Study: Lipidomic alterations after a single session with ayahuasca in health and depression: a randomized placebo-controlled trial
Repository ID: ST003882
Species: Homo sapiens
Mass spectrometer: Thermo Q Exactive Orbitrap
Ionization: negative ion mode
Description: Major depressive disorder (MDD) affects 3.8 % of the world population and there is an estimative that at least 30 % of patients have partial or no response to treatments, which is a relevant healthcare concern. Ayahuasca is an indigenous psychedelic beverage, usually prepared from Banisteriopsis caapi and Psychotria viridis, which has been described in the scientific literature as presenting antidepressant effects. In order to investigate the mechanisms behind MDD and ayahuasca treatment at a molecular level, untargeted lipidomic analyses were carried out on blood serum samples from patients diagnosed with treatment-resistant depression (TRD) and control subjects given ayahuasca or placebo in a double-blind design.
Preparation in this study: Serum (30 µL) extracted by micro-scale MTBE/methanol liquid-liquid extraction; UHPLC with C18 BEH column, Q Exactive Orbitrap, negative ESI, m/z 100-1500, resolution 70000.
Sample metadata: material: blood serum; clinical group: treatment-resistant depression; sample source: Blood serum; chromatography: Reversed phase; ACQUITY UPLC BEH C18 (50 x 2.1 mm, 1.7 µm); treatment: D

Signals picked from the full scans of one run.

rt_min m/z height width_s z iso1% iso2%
12.75 433.244 2.6e5 7 - - -
12.75 436.182 2.1e5 30 - - -
12.75 381.205 2.0e5 24 - - -
12.75 137.061 1.5e5 9 - - -
12.75 552.265 1.5e5 5 - - -
12.76 149.061 1.9e5 19 - - -
12.76 323.169 1.8e5 4 - - -
12.76 341.160 1.7e5 15 - - -
12.76 408.151 1.6e5 7 - - -
12.78 396.146 3.2e5 56 - - -
12.78 159.976 3.0e5 39 - - -
12.78 509.252 2.6e5 27 - - -
12.78 380.157 2.3e5 25 - - -
12.78 399.202 2.1e5 20 - - -
12.78 508.240 2.1e5 3 - - -
12.78 495.442 2.0e5 7 - - -
12.78 269.103 1.7e5 15 - - -
12.79 329.197 1.7e5 13 - - -
12.79 407.148 1.6e5 4 - - -
12.80 311.150 1.9e5 4 - - -
12.80 359.244 1.5e5 8 - - -
12.81 410.163 3.3e5 54 - - -
12.81 108.996 3.2e5 71 - - -
12.81 494.224 2.9e5 46 - - -
12.81 286.003 2.3e5 28 - - -
12.81 385.259 1.9e5 5 - - -
12.81 459.326 1.9e5 5 - - -
12.81 397.224 1.7e5 7 - - -
12.81 207.066 1.6e5 4 - - -
12.81 487.290 1.6e5 6 - - -
12.81 313.275 1.5e5 9 - - -
12.81 225.150 1.4e5 8 - - -
12.82 153.023 2.0e5 20 - - -
12.82 465.189 1.5e5 6 - - -
12.84 351.122 3.8e5 45 - - -
12.84 166.087 2.2e5 8 - - -
12.84 215.010 2.0e5 7 - - -
12.84 482.224 1.4e5 7 - - -
12.85 397.162 2.8e5 45 - - -
12.85 343.037 2.6e5 33 - - -
12.85 317.124 1.8e5 9 - - -
12.85 291.145 1.6e5 8 - - -
12.86 260.946 3.0e5 21 - - -
12.86 561.327 1.9e5 12 - - -
12.86 150.002 1.5e5 5 - - -
12.87 295.095 3.3e5 55 - - -
12.87 392.156 2.7e5 54 - - -
12.87 337.106 2.0e5 19 - - -
12.87 377.218 1.6e5 6 - - -
12.87 328.168 1.6e5 12 - - -
12.87 313.202 1.4e5 11 - - -
12.87 411.162 1.4e5 7 - - -
12.87 122.033 1.4e5 7 - - -
12.89 519.149 2.9e5 77 - - -
12.89 438.198 2.4e5 12 - - -
12.89 247.119 2.1e5 10 - - -
12.89 320.110 2.0e5 11 - - -
12.89 453.226 2.0e5 9 - - -
12.89 459.970 1.8e5 4 - - -
12.89 264.161 1.8e5 6 - - -
12.89 415.174 1.8e5 9 - - -
12.90 367.153 3.0e5 24 - - -
12.90 339.121 2.3e5 37 - - -
12.90 425.195 1.9e5 15 - - -
12.90 498.170 1.6e5 7 - - -
12.90 367.134 1.6e5 6 - - -
12.90 468.308 1.6e5 7 - - -
12.90 670.573 1.4e5 6 - - -
12.91 337.142 3.0e5 64 - - -
12.91 450.198 2.6e5 39 - - -
12.91 391.198 2.3e5 7 - - -
12.91 511.330 2.1e5 35 - - -
12.91 427.174 1.7e5 6 - - -
12.91 357.132 1.7e5 8 - - -
12.91 487.254 1.6e5 9 - - -
12.92 369.127 3.1e5 23 - - -
12.92 253.144 2.0e5 7 - - -
12.92 311.259 1.6e5 5 - - -
12.92 469.158 1.6e5 11 - - -
12.93 353.173 2.9e5 57 - - -
12.93 335.127 2.9e5 59 - - -
12.93 135.045 2.2e5 39 - - -
12.93 424.180 2.2e5 15 - - -
12.93 253.085 1.9e5 18 - - -
12.93 361.989 1.6e5 6 - - -
12.94 293.080 2.4e5 37 - - -
12.94 355.153 2.1e5 49 - - -
12.96 171.889 4.5e5 19 - - -
12.96 307.095 3.9e5 49 - - -
12.96 380.157 1.7e5 4 - - -
12.97 222.952 4.4e5 26 - - -
12.97 206.975 3.0e5 22 - - -
12.97 517.301 2.0e5 11 - - -
12.97 270.252 2.0e5 6 - - -
12.97 473.239 2.0e5 11 - - -
12.97 179.956 2.0e5 22 - - -
12.97 399.179 1.8e5 10 - - -
12.98 409.163 4.4e5 95 - - -
12.98 484.312 3.2e5 35 - - -
12.98 101.061 2.7e5 87 - - -
